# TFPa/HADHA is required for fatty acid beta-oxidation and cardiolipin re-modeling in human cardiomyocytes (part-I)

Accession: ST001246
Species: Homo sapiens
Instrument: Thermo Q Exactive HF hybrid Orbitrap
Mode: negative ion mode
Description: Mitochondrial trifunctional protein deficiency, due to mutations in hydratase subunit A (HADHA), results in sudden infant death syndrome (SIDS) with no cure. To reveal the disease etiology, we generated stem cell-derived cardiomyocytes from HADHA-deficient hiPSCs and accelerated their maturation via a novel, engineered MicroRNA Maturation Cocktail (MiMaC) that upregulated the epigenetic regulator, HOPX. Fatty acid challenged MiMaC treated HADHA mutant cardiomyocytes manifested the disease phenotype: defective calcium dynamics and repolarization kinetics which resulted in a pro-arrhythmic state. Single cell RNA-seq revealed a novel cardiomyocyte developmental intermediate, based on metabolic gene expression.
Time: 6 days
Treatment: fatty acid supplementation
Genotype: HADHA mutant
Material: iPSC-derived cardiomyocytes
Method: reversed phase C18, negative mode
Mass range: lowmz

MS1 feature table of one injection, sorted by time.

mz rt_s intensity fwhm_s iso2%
843.6607 355 6.3e5 4 -
896.6404 355 4.1e5 5 25
764.5601 355 3.1e5 5 -
743.6091 355 1.6e5 2 -
181.6363 355 1.6e5 4 -
709.5204 355 1.5e5 3 -
294.1794 355 1.5e5 6 -
802.5772 355 1.3e5 4 -
212.1321 355 8.1e5 5 -
856.6080 355 8.0e5 4 15
803.6295 355 7.7e5 4 16
703.5479 355 5.9e5 4 -
612.5322 355 4.9e5 4 -
882.6237 355 1.4e5 3 -
808.5483 355 1.4e5 5 -
585.5135 356 2.5e5 3 -
829.6458 356 2.0e5 3 -
549.5369 356 1.2e5 3 -
212.9251 356 1.8e5 5 -
141.0000 357 5.6e5 20 -
215.8974 357 1.6e5 9 -
902.6119 357 1.5e5 4 -
888.5963 357 1.3e5 3 -
345.1374 358 1.5e5 6 -
211.2293 358 1.4e5 6 -
144.0556 358 3.1e5 11 -
869.6766 359 1.0e6 4 18
778.5754 359 6.5e5 4 13
331.2672 359 1.7e5 7 -
473.2825 359 1.3e5 10 -
854.6296 359 3.9e5 4 -
855.6650 359 2.4e5 3 -
112.9844 359 1.9e5 6 -
914.6118 360 1.6e5 8 -
765.5646 360 1.6e5 8 -
208.3530 360 1.5e5 8 -
822.5798 360 1.5e5 8 -
212.1289 360 7.1e5 2 -
738.5458 360 4.3e5 5 -
835.6179 360 1.5e5 5 -
739.5490 362 2.3e5 5 -
928.6273 362 2.1e5 8 -
599.4902 362 1.9e5 4 -
868.4823 362 1.4e5 3 -
606.5473 362 1.3e5 3 -
212.0208 362 7.8e5 7 -
612.5327 362 4.9e5 4 -
714.5450 362 4.1e5 5 -
192.1389 362 3.6e5 5 -
211.6561 362 1.7e5 5 -
212.1299 363 8.9e5 27 -
585.5136 363 4.1e5 3 27
114.9350 363 2.2e5 12 -
192.1445 363 1.8e5 5 -
192.3898 363 1.8e5 4 -
850.5596 363 2.7e5 6 -
549.5366 363 2.1e5 3 -
619.4622 363 2.1e5 8 -
434.3384 363 1.9e5 9 -
304.2441 363 1.7e5 8 -
211.2293 363 1.5e5 5 -
212.9243 363 1.5e5 3 -
620.4646 363 1.4e5 4 -
314.0779 364 7.7e5 4 -
315.0749 364 5.9e5 4 -
297.0469 364 4.6e5 3 -
225.0250 364 3.5e5 3 -
225.0617 364 2.8e5 4 -
171.1018 364 1.7e5 25 -
880.6453 364 1.3e5 5 -
166.0395 364 5.5e5 4 -
149.0085 364 5.2e5 4 -
1099.2723 364 4.5e5 4 104
119.0239 364 2.5e5 26 -
198.0587 364 1.9e5 6 -
256.0829 364 1.6e5 5 -
858.6228 364 4.3e5 6 -
224.0268 364 4.2e5 4 -
577.4149 364 2.5e5 10 -
715.5484 364 1.5e5 5 -
128.0341 364 1.3e5 2 -
212.0968 365 1.6e5 5 -
836.5437 365 1.4e5 7 -
661.5055 365 7.7e5 4 11
130.0399 365 3.7e5 49 -
212.1340 366 6.8e5 3 -
121.0283 366 1.6e5 6 -
786.5287 366 1.4e5 3 -
369.1588 366 1.3e5 5 -
776.5612 367 4.7e5 5 -
800.5432 367 2.7e5 3 -
331.2674 367 1.7e5 4 -
145.0507 367 1.6e5 14 -
856.6441 367 4.3e5 4 -
115.9195 367 3.5e5 7 -
139.0059 367 3.0e5 5 -
116.9273 367 2.2e5 4 -
842.6299 367 1.5e5 2 -
582.5475 367 1.4e5 4 -
123.0552 367 1.4e5 6 -
112.9844 367 1.4e5 5 -
568.5314 367 1.3e5 3 -
835.5681 368 1.5e5 6 -
212.0163 368 8.5e5 9 -
687.5210 369 7.8e5 4 8
834.5651 369 3.1e5 7 -
212.0933 369 2.8e5 21 -
114.9350 369 1.9e5 5 -
820.5483 369 1.7e5 3 -
403.3066 369 1.5e5 25 -
136.8905 369 1.5e5 2 -
155.0703 369 1.4e5 5 -
845.6119 369 1.4e5 3 -
303.2330 369 1.4e5 9 -
134.8935 370 5.9e5 2 -
747.5658 370 5.6e5 5 -
714.5449 370 4.3e5 5 -
186.1388 370 3.3e5 5 -
156.1393 370 2.8e5 4 -
188.1401 370 2.4e5 5 -
649.5535 370 2.4e5 4 -
359.1536 370 2.4e5 21 -
152.6355 370 2.3e5 3 -
383.1747 370 2.0e5 16 -
619.4624 370 2.0e5 7 -
186.1441 370 1.9e5 5 -
844.4797 370 1.8e5 2 -
156.1433 370 1.6e5 3 -
605.4468 370 1.5e5 6 -
188.1453 370 1.4e5 4 -
713.5359 370 1.3e5 5 -
665.5478 370 1.3e5 3 -
405.3039 370 1.2e5 3 -
352.2129 370 1.2e5 3 -
625.5055 370 3.6e5 10 -
118.0035 370 1.8e5 22 -
212.9251 370 1.6e5 4 -
611.4892 370 1.5e5 6 -
697.4368 370 1.3e5 5 -
135.0347 370 2.0e5 23 -
844.6076 371 2.3e5 8 -
744.4776 371 2.1e5 5 -
186.3898 371 1.5e5 5 -
339.2002 371 1.4e5 4 -
782.5713 372 5.5e5 4 11
826.5588 372 4.9e5 6 -
298.1299 372 3.0e5 36 -
117.0446 372 1.6e5 14 -
812.5444 372 2.9e5 3 -
325.1842 372 2.4e5 11 -
255.0727 372 1.8e5 3 -
294.1795 372 1.5e5 12 -
329.1911 372 1.5e5 24 -
345.1376 373 2.0e5 3 -
898.6558 373 1.9e5 6 -
212.0176 373 8.6e5 14 -
141.0000 373 5.9e5 15 -
212.1274 373 4.3e5 8 -
820.5882 373 2.2e5 4 -
473.2826 373 1.3e5 13 -
651.5213 374 1.0e6 4 -
127.0001 374 8.2e5 4 -
637.5057 374 6.2e5 4 -
211.2271 374 1.3e5 3 -
857.6781 374 2.4e5 4 -
116.9273 375 3.5e5 9 -
889.7028 375 5.0e5 4 16
636.5578 375 4.0e5 5 -
653.5501 375 3.4e5 4 -
101.9325 375 2.5e5 11 -
626.5269 375 2.0e5 4 -
804.6156 375 2.0e5 4 -
875.6873 375 1.6e5 5 -
368.2471 375 1.5e5 7 -
750.5415 375 1.4e5 4 -
115.9195 375 4.3e5 8 -
650.5736 375 4.1e5 4 -
331.2674 376 2.3e5 11 -
211.2295 376 1.7e5 2 -
394.2631 376 4.4e5 10 -
146.9649 376 3.9e5 5 -
369.2409 376 2.2e5 10 -
188.9710 376 1.4e5 3 -
367.2440 377 7.1e5 9 -
755.5796 377 6.9e5 4 -
794.5718 377 6.4e5 4 -
215.8993 377 1.5e5 6 -
677.5371 377 6.0e5 4 -
212.0523 377 1.5e5 24 -
856.6449 377 1.5e5 4 -
156.9800 377 1.5e5 13 -
253.2171 377 1.3e5 2 -
226.0905 377 1.3e5 7 -
101.9325 378 2.5e5 2 -
663.5213 378 4.1e5 4 -
846.5642 379 1.8e5 5 -
145.0508 379 1.7e5 7 -
830.6293 380 3.6e5 5 -
860.5801 380 3.4e5 8 -
134.8935 380 3.2e5 3 -
